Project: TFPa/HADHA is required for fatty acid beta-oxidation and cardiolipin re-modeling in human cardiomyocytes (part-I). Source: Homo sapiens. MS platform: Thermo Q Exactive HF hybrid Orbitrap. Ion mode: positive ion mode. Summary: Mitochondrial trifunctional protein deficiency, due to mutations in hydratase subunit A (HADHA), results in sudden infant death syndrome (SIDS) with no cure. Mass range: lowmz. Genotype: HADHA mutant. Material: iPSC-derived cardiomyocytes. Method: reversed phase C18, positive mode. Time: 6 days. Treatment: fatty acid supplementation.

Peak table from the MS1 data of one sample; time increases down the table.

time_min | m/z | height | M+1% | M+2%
7.17 | 338.342 | 1.6e5 | - | -
7.18 | 270.230 | 3.3e5 | - | -
7.18 | 214.070 | 1.6e5 | - | -
7.19 | 750.558 | 2.7e5 | - | -
7.20 | 269.226 | 1.8e6 | - | -
7.20 | 653.547 | 2.0e5 | 51 | -
7.21 | 841.716 | 1.4e6 | 60 | 15
7.21 | 895.641 | 9.1e5 | 53 | 33
7.21 | 838.184 | 7.9e5 | 26 | -
7.21 | 844.679 | 5.1e5 | 48 | -
7.21 | 863.698 | 4.3e5 | 52 | -
7.21 | 437.346 | 3.7e5 | - | -
7.21 | 867.163 | 3.2e5 | 116 | -
7.21 | 760.584 | 1.9e5 | - | -
7.21 | 761.587 | 1.7e5 | - | -
7.21 | 435.322 | 3.5e5 | 24 | -
7.21 | 905.670 | 3.3e5 | 59 | -
7.21 | 203.921 | 2.5e5 | - | -
7.21 | 853.654 | 2.3e5 | 48 | -
7.21 | 953.598 | 1.8e5 | - | -
7.21 | 203.927 | 1.7e5 | - | -
7.22 | 922.659 | 1.8e5 | 38 | -
7.23 | 866.661 | 3.6e5 | - | -
7.23 | 214.108 | 2.1e5 | - | -
7.23 | 142.004 | 1.6e5 | - | -
7.24 | 130.164 | 2.6e5 | - | -
7.24 | 897.141 | 1.6e5 | - | -
7.25 | 190.050 | 1.9e5 | - | -
7.26 | 870.695 | 3.4e5 | 44 | -
7.26 | 691.604 | 3.1e5 | - | -
7.26 | 651.532 | 1.9e5 | 30 | -
7.26 | 692.620 | 6.8e5 | 37 | -
7.26 | 695.559 | 6.7e5 | 45 | -
7.26 | 132.138 | 6.4e5 | 6 | -
7.26 | 748.681 | 3.4e5 | 40 | -
7.26 | 279.145 | 2.7e5 | - | -
7.26 | 734.666 | 2.2e5 | 62 | -
7.26 | 142.996 | 1.7e5 | - | -
7.27 | 784.621 | 4.1e5 | 50 | -
7.28 | 685.517 | 4.8e5 | 45 | 21
7.28 | 341.305 | 2.5e5 | 19 | -
7.28 | 806.604 | 1.9e5 | - | -
7.28 | 213.231 | 1.9e5 | - | -
7.29 | 149.016 | 1.6e5 | - | -
7.29 | 727.502 | 1.6e5 | - | -
7.30 | 124.087 | 3.8e5 | - | -
7.30 | 214.109 | 2.1e5 | - | -
7.31 | 198.177 | 2.8e5 | - | -
7.31 | 196.179 | 1.9e5 | - | -
7.32 | 537.395 | 2.4e5 | - | -
7.32 | 206.894 | 2.3e5 | - | -
7.33 | 303.147 | 2.5e5 | - | -
7.34 | 135.084 | 4.7e5 | - | -
7.34 | 577.517 | 3.0e5 | - | -
7.35 | 603.533 | 4.9e5 | 44 | -
7.35 | 130.153 | 2.1e5 | - | -
7.35 | 149.016 | 1.7e5 | - | -
7.36 | 810.637 | 2.0e5 | 70 | -
7.37 | 832.241 | 3.6e5 | - | -
7.37 | 833.241 | 3.1e5 | 80 | 45
7.37 | 621.533 | 1.9e5 | - | -
7.38 | 635.501 | 1.8e5 | - | -
7.38 | 579.535 | 1.7e5 | 26 | -
7.39 | 130.153 | 1.8e5 | - | -
7.39 | 619.527 | 2.1e6 | 44 | -
7.39 | 614.572 | 9.2e5 | 43 | 14
7.39 | 342.168 | 1.7e5 | - | -
7.40 | 607.614 | 5.6e5 | - | -
7.40 | 691.418 | 2.5e5 | - | -
7.41 | 214.105 | 4.1e5 | - | -
7.41 | 214.071 | 2.4e5 | - | -
7.42 | 125.107 | 4.2e5 | - | -
7.43 | 608.617 | 2.9e5 | - | -
7.43 | 668.618 | 2.8e5 | 52 | -
7.43 | 341.305 | 2.1e5 | - | -
7.43 | 703.502 | 2.0e5 | - | -
7.43 | 661.517 | 3.6e5 | 38 | -
7.43 | 694.718 | 1.7e5 | - | -
7.44 | 671.560 | 5.5e5 | - | -
7.44 | 605.550 | 2.5e5 | - | -
7.44 | 339.290 | 2.0e5 | - | -
7.44 | 158.154 | 1.9e5 | - | -
7.45 | 142.996 | 1.9e5 | - | -
7.45 | 750.558 | 2.6e5 | - | -
7.46 | 666.603 | 5.6e5 | 50 | -
7.46 | 672.563 | 2.8e5 | - | -
7.46 | 673.620 | 1.9e5 | - | -
7.47 | 693.670 | 1.8e5 | - | -
7.47 | 196.180 | 1.8e5 | - | -
7.47 | 1060.886 | 1.7e5 | 36 | -
7.47 | 214.031 | 1.7e5 | - | -
7.47 | 213.232 | 1.6e5 | - | -
7.48 | 735.734 | 1.8e6 | 53 | 15
7.48 | 749.749 | 7.7e5 | 58 | 20
7.48 | 130.161 | 4.8e5 | - | -
7.48 | 686.585 | 3.0e5 | 51 | -
7.48 | 162.154 | 1.7e5 | - | -
7.49 | 834.679 | 5.3e5 | 53 | 12
7.49 | 269.226 | 5.1e5 | - | -
7.49 | 692.666 | 4.9e5 | - | -
7.49 | 728.569 | 3.5e5 | - | -
7.49 | 580.603 | 3.4e5 | - | -
7.49 | 948.762 | 2.9e5 | 64 | -
7.49 | 279.145 | 2.7e5 | - | -
7.49 | 196.159 | 2.0e5 | - | -
7.49 | 721.718 | 1.6e5 | - | -
7.50 | 812.698 | 3.5e5 | 49 | -
7.50 | 604.602 | 1.4e6 | - | -
7.50 | 709.718 | 5.1e5 | 62 | -
7.52 | 214.074 | 4.1e5 | - | -
7.53 | 605.606 | 5.6e5 | - | -
7.53 | 723.733 | 2.3e5 | - | -
7.53 | 719.739 | 1.7e5 | 67 | -
7.53 | 632.633 | 9.4e5 | 39 | 7
7.54 | 130.153 | 2.0e5 | - | -
7.54 | 259.147 | 1.8e5 | - | -
7.56 | 628.600 | 3.1e5 | 45 | -
7.56 | 606.618 | 8.6e5 | 48 | 13
7.56 | 654.615 | 2.6e5 | - | -
7.56 | 693.723 | 1.9e5 | 62 | -
7.57 | 653.548 | 2.1e5 | 57 | -
7.58 | 149.016 | 1.7e5 | - | -
7.58 | 371.240 | 2.6e5 | - | -
7.58 | 196.180 | 1.8e5 | - | -
7.58 | 220.934 | 1.7e5 | - | -
7.59 | 369.351 | 2.9e5 | - | -
7.60 | 619.506 | 2.4e5 | 54 | -
7.60 | 218.084 | 1.9e5 | - | -
7.61 | 750.557 | 2.7e5 | - | -
7.61 | 227.206 | 1.7e5 | - | -
7.62 | 579.293 | 4.2e5 | - | -
7.63 | 545.503 | 1.7e5 | 81 | -
7.64 | 164.921 | 2.6e5 | - | -
7.65 | 149.016 | 1.8e5 | - | -
7.66 | 691.418 | 3.0e5 | 43 | -
7.66 | 580.296 | 1.8e5 | - | -
7.66 | 214.034 | 1.7e5 | - | -
7.67 | 655.563 | 2.0e5 | 31 | -
7.68 | 213.232 | 1.9e5 | - | -
7.68 | 760.585 | 1.7e5 | - | -
7.69 | 130.153 | 2.0e5 | - | -
7.70 | 214.147 | 1.9e5 | - | -
7.72 | 524.459 | 6.9e5 | 52 | -
7.72 | 692.619 | 5.9e5 | 53 | -
7.72 | 547.448 | 2.4e5 | - | -
7.72 | 279.173 | 2.2e5 | - | -
7.72 | 786.636 | 1.8e5 | - | -
7.73 | 697.575 | 6.1e5 | 49 | -
7.73 | 643.611 | 2.5e5 | - | -
7.74 | 130.154 | 2.0e5 | - | -
7.74 | 722.749 | 1.6e5 | - | -
7.74 | 213.164 | 1.6e5 | - | -
7.75 | 621.629 | 1.1e6 | 52 | 11
7.75 | 573.464 | 4.8e5 | 45 | -
7.75 | 708.734 | 3.5e5 | 56 | 12
7.75 | 145.101 | 2.0e5 | - | -
7.76 | 135.084 | 5.3e5 | - | -
7.76 | 189.164 | 2.5e5 | - | -
7.77 | 663.453 | 2.3e5 | - | -
7.77 | 196.180 | 2.1e5 | - | -
7.78 | 138.091 | 2.1e5 | - | -
7.80 | 342.168 | 1.9e5 | - | -
7.80 | 550.474 | 7.3e5 | 46 | -
7.80 | 658.611 | 2.7e5 | - | -
7.80 | 130.153 | 2.0e5 | - | -
7.81 | 636.629 | 2.2e5 | - | -
7.83 | 135.084 | 5.3e5 | - | -
7.83 | 214.074 | 4.4e5 | - | -
7.84 | 214.148 | 1.9e5 | - | -
7.86 | 130.153 | 2.1e5 | - | -
7.86 | 144.175 | 6.5e5 | 17 | -
7.88 | 906.259 | 3.2e5 | - | -
7.88 | 750.558 | 2.7e5 | 46 | -
7.88 | 218.920 | 2.6e5 | - | -
7.88 | 342.168 | 2.1e5 | - | -
7.88 | 547.506 | 8.2e5 | 31 | -
7.88 | 579.293 | 7.1e5 | - | -
7.88 | 691.418 | 4.4e5 | - | -
7.88 | 907.260 | 3.6e5 | 71 | 39
7.88 | 537.395 | 3.1e5 | 46 | -
7.88 | 663.453 | 2.6e5 | - | -
7.89 | 279.177 | 2.9e5 | - | -
7.89 | 214.109 | 2.3e5 | - | -
7.90 | 142.004 | 2.2e5 | - | -
7.90 | 214.953 | 2.2e5 | - | -
7.90 | 213.231 | 2.1e5 | - | -
7.90 | 196.180 | 1.9e5 | - | -
7.91 | 214.102 | 1.2e6 | - | -
7.91 | 214.145 | 2.0e5 | - | -
7.91 | 217.970 | 1.6e5 | - | -
7.91 | 301.194 | 1.6e5 | - | -
7.91 | 214.117 | 1.6e5 | - | -
7.92 | 198.862 | 1.7e5 | - | -
7.96 | 216.923 | 7.0e5 | - | -
7.96 | 288.922 | 1.7e5 | - | -
7.97 | 605.548 | 2.1e5 | 54 | -
7.99 | 135.084 | 4.7e5 | - | -
7.99 | 213.232 | 1.8e5 | - | -
8.00 | 814.671 | 3.8e5 | 55 | -
8.00 | 819.626 | 3.6e5 | 63 | -
